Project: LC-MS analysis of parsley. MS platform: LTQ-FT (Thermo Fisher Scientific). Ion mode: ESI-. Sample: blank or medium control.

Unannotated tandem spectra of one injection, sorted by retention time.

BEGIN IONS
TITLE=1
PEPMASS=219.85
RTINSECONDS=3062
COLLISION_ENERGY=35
219.83 11
205.09 2
201.73 100
175.09 14
END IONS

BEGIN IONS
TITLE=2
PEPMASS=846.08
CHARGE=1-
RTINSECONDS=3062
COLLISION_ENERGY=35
837.71 79
827.74 97
800.76 22
799.42 38
777.84 100
772.34 56
764.65 53
757.86 27
753.86 44
750.43 13
END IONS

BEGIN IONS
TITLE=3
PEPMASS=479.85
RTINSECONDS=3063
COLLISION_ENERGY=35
480.03 7
477.56 5
471.45 9
470.41 44
463.10 30
462.15 100
461.33 46
457.20 17
450.06 4
444.30 71
441.99 27
441.00 2
435.47 4
434.06 31
433.32 69
422.91 13
418.86 25
416.22 5
410.99 9
407.34 20
405.76 25
395.27 16
384.05 33
375.88 34
331.89 5
306.96 13
191.08 3
END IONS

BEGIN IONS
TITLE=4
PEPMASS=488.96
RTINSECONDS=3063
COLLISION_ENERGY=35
485.82 2
479.81 5
471.07 9
470.32 3
462.92 4
459.30 5
453.95 2
452.21 5
445.98 11
445.16 4
443.29 7
442.54 7
435.18 2
380.99 100
282.11 2
END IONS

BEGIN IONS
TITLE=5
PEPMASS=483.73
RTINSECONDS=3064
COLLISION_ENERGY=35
466.25 38
464.59 64
448.08 74
439.29 66
438.06 100
437.07 91
422.96 42
421.36 10
420.30 17
415.15 15
412.56 6
403.18 27
399.81 21
395.64 6
394.04 4
391.53 13
387.07 9
383.25 7
334.97 27
332.26 6
312.01 6
278.04 39
214.99 11
END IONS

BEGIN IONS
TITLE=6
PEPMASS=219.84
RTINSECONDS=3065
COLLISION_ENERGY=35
219.76 13
202.32 3
201.72 100
176.16 4
175.10 5
END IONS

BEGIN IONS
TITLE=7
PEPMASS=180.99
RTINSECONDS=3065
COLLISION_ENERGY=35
165.90 6
162.94 6
152.99 8
136.96 100
134.64 21
124.84 10
124.24 7
112.89 19
END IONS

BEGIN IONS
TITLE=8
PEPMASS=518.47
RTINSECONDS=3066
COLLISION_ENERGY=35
504.26 17
501.54 10
500.62 77
499.72 100
483.31 79
482.09 72
480.18 35
475.51 58
474.13 57
473.07 25
471.97 60
462.64 17
455.09 42
449.45 14
447.42 7
432.76 19
430.39 13
428.46 58
405.30 13
391.22 18
384.46 5
347.10 9
END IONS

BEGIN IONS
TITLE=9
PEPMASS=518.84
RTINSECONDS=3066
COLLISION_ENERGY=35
518.96 14
509.81 30
500.49 100
483.37 6
482.33 64
479.26 30
476.68 8
475.47 6
473.47 54
472.61 41
456.38 8
455.29 13
450.85 10
448.13 5
447.12 19
436.19 12
433.30 3
423.33 4
363.17 10
263.79 5
263.04 5
END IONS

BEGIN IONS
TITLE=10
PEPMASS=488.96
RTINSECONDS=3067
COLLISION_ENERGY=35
488.76 3
475.22 3
471.03 10
469.23 4
450.75 6
444.72 4
444.09 2
443.07 15
442.25 4
425.06 5
418.03 3
416.56 2
415.00 4
404.95 3
393.34 4
381.14 100
374.91 3
374.18 3
326.98 3
291.18 3
END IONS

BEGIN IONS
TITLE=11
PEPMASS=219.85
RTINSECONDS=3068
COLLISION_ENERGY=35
219.80 10
201.92 100
201.22 21
176.16 5
175.23 7
173.15 3
END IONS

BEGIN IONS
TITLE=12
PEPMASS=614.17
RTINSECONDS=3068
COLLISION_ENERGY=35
599.36 40
596.46 54
595.79 66
592.53 100
586.60 14
570.96 72
568.11 67
567.37 21
565.54 31
554.53 87
550.97 52
550.03 11
546.10 29
528.36 32
506.01 17
478.46 57
469.85 27
465.52 16
398.23 22
END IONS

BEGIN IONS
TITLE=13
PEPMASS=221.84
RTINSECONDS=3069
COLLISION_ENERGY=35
221.93 4
205.92 6
204.95 2
203.90 100
201.91 5
200.94 9
177.16 4
158.69 3
END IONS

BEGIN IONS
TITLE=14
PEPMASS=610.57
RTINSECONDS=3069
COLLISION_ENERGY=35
610.78 22
593.12 24
592.29 7
591.35 45
587.37 19
584.91 16
582.72 31
573.82 16
566.60 11
564.80 100
563.84 83
543.00 63
536.95 16
536.17 16
533.55 3
521.23 8
505.25 11
473.82 7
469.00 14
302.10 23
272.87 9
END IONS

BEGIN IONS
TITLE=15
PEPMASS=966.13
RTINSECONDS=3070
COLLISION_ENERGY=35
940.43 11
935.38 33
929.58 11
919.66 7
911.72 13
891.43 12
855.55 18
806.05 100
END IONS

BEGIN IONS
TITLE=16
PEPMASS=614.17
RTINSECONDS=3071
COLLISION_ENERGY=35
611.67 5
596.17 100
590.30 3
570.94 29
568.07 71
554.38 41
550.84 15
547.80 17
545.98 7
530.60 26
528.56 11
527.49 6
526.79 4
525.78 8
522.94 7
511.45 11
499.42 11
467.87 13
443.84 12
422.81 17
365.20 19
END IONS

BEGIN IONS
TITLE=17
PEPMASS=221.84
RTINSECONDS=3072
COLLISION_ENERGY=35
221.95 7
205.13 9
203.86 100
201.81 4
192.20 3
178.08 8
177.08 16
END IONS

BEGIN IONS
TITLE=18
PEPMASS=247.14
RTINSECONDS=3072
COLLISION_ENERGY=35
231.16 2
229.18 100
203.01 3
184.47 5
END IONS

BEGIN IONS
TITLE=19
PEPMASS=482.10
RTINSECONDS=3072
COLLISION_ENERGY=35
481.80 26
473.98 25
473.00 37
464.43 24
463.27 56
446.36 14
443.96 2
440.17 12
439.05 33
437.92 6
436.78 11
435.91 100
426.98 17
422.98 5
422.24 13
421.43 15
403.02 25
396.95 15
394.77 19
393.31 30
391.68 6
386.10 11
333.95 20
303.96 14
278.22 18
221.78 6
183.19 9
END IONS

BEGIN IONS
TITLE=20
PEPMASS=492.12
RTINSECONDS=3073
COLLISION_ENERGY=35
475.60 3
473.87 25
472.91 13
463.95 3
456.31 100
455.42 27
454.26 49
446.90 4
446.17 22
445.38 69
444.13 4
429.12 18
424.08 5
414.30 3
407.80 3
406.97 20
397.14 2
384.19 3
344.03 3
343.39 10
258.81 4
247.11 3
END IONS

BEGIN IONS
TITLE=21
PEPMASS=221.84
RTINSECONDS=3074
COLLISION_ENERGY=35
221.80 6
205.34 5
203.72 100
177.19 7
176.57 10
163.07 6
96.88 2
END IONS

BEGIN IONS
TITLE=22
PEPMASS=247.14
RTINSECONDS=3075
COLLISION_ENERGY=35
231.19 4
229.11 100
210.84 3
END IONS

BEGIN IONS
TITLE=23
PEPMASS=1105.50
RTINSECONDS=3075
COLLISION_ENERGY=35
1087.01 84
1086.14 100
1077.80 39
1060.04 100
779.05 20
638.95 18
END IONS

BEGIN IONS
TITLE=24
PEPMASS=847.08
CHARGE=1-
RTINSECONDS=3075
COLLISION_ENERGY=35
846.76 39
840.96 29
833.37 15
829.33 33
828.63 28
825.03 24
816.79 27
810.57 26
809.22 12
800.17 28
791.86 53
765.11 29
759.63 16
739.72 100
728.65 17
726.23 29
620.46 17
END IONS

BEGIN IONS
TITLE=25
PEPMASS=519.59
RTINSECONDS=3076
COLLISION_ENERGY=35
517.74 7
512.02 42
509.92 64
501.85 100
501.06 99
496.56 16
491.77 10
484.39 21
483.27 86
482.12 15
481.08 28
475.65 30
475.04 33
473.58 50
472.97 54
463.07 9
460.86 16
458.19 24
457.14 21
451.77 32
431.44 16
423.34 20
415.03 55
375.10 22
260.17 48
219.99 45
219.21 13
END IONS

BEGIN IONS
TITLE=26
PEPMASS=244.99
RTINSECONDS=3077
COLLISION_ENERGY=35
226.92 7
185.22 3
180.99 100
END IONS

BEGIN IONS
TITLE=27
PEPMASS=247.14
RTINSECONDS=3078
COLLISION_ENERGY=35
229.23 100
END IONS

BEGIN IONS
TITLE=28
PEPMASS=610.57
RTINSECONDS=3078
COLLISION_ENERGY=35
597.65 55
595.21 22
591.61 8
586.93 15
582.45 14
574.88 19
573.88 18
571.18 64
566.86 15
566.24 85
564.99 28
564.13 100
553.51 46
551.92 19
547.24 69
543.00 22
537.36 16
535.88 20
530.37 74
523.10 33
470.99 78
454.82 47
412.69 65
366.11 13
240.11 34
END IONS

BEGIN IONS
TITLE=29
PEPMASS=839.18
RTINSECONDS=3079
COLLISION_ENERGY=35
839.23 33
821.52 22
820.57 95
814.21 5
792.76 13
782.06 14
758.69 100
749.21 14
709.33 26
691.16 30
426.66 21
END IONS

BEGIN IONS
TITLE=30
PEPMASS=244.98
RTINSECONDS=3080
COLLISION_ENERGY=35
227.03 10
203.20 2
201.18 3
185.25 5
180.93 100
END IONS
